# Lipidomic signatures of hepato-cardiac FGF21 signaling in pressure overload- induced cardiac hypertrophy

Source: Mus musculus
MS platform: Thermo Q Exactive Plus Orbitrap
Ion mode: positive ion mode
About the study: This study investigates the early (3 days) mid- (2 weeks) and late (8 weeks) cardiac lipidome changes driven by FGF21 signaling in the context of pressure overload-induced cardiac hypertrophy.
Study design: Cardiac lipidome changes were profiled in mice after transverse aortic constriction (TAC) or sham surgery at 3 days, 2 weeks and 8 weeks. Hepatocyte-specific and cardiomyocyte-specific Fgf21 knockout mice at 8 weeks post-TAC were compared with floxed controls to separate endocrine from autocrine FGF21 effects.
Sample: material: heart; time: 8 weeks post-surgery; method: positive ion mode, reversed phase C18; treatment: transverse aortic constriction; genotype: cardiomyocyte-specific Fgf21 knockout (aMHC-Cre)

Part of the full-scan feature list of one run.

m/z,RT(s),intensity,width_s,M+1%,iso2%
256.166,980,6.0e5,14,-,-
295.249,980,5.7e5,12,-,-
263.139,981,6.1e5,11,-,-
236.195,987,6.2e5,32,-,-
270.181,990,6.0e5,25,-,-
242.150,992,6.6e5,30,-,-
308.197,996,7.2e5,16,-,-
291.237,999,7.3e5,9,-,-
155.155,999,6.5e5,32,-,-
214.119,1001,6.9e5,48,-,-
310.213,1001,6.7e5,50,-,-
272.212,1001,6.5e5,21,-,-
202.180,1001,6.4e5,16,-,-
185.201,1001,5.9e5,43,-,-
209.176,1005,7.4e5,80,-,-
284.197,1005,7.4e5,48,-,-
280.221,1005,6.5e5,20,-,-
256.166,1005,6.1e5,13,-,-
238.199,1006,7.3e5,57,-,-
265.166,1008,6.8e5,41,-,-
157.097,1008,6.7e5,25,-,-
305.222,1010,7.0e5,43,-,-
171.113,1015,6.7e5,11,-,-
313.212,1015,5.9e5,30,-,-
296.245,1015,5.8e5,12,-,-
285.334,1017,7.6e5,59,-,-
155.155,1017,6.5e5,9,-,-
224.187,1022,7.2e5,27,-,-
308.197,1022,7.1e5,7,-,-
202.108,1022,6.8e5,30,-,-
338.342,1022,6.5e5,21,-,-
221.201,1022,5.7e5,27,-,-
223.155,1024,8.3e5,43,-,-
285.217,1028,5.6e5,12,-,-
284.212,1030,7.0e5,55,-,-
152.127,1030,6.8e5,30,-,-
159.121,1030,6.5e5,9,-,-
348.295,1030,5.9e5,9,-,-
263.139,1031,6.1e5,18,-,-
242.150,1035,6.5e5,23,-,-
211.155,1035,6.2e5,34,-,-
159.113,1038,6.3e5,27,-,-
188.165,1040,6.8e5,92,-,-
159.092,1044,8.5e5,117,-,-
178.108,1045,9.0e5,176,-,-
236.140,1045,7.3e5,155,-,-
158.137,1045,6.3e5,30,-,-
482.406,1047,6.3e5,16,-,-
187.123,1049,8.6e5,107,-,-
272.176,1051,6.5e5,41,-,-
262.203,1053,7.3e5,71,-,-
924.648,1053,7.1e5,20,-,-
152.127,1053,6.0e5,12,-,-
335.292,1053,5.9e5,11,-,-
152.144,1054,7.2e5,67,-,-
170.129,1054,6.3e5,23,-,-
189.132,1054,6.0e5,19,-,-
159.121,1058,7.0e5,23,-,-
224.187,1061,6.9e5,25,-,-
238.199,1063,7.0e5,39,-,-
313.212,1063,6.8e5,39,-,-
171.113,1065,6.5e5,16,-,-
793.572,1070,7.4e5,35,-,-
205.162,1070,7.0e5,16,-,-
482.406,1070,6.8e5,11,-,-
299.197,1070,6.2e5,12,-,-
261.215,1072,8.4e5,297,-,-
297.229,1072,7.0e5,50,-,-
295.249,1072,6.8e5,28,-,-
296.245,1072,6.8e5,14,-,-
180.158,1074,6.2e5,16,-,-
284.212,1076,7.3e5,42,-,-
272.212,1076,6.3e5,21,-,-
308.197,1077,7.6e5,16,-,-
197.184,1077,6.5e5,23,-,-
263.139,1079,7.2e5,25,-,-
291.237,1079,6.5e5,14,-,-
259.165,1081,8.4e5,78,-,-
188.165,1081,8.3e5,66,-,-
159.113,1081,6.7e5,41,-,-
189.103,1083,6.9e5,16,-,-
242.150,1088,7.2e5,30,-,-
313.212,1090,6.9e5,11,-,-
529.368,1090,6.6e5,18,-,-
233.129,1092,8.0e5,108,-,-
238.199,1092,6.9e5,39,-,-
558.403,1095,7.5e5,11,-,-
305.245,1095,7.1e5,64,-,-
171.158,1097,6.7e5,14,-,-
224.187,1097,6.4e5,16,-,-
284.197,1102,8.2e5,108,-,-
256.166,1108,7.8e5,94,-,-
228.134,1111,6.7e5,14,-,-
340.394,1111,6.4e5,12,-,-
154.142,1115,8.4e5,176,-,-
284.253,1115,7.8e5,128,-,-
159.121,1115,6.9e5,36,-,-
749.546,1118,8.7e5,131,-,-
310.213,1118,7.6e5,18,-,-
331.261,1118,7.0e5,18,-,-
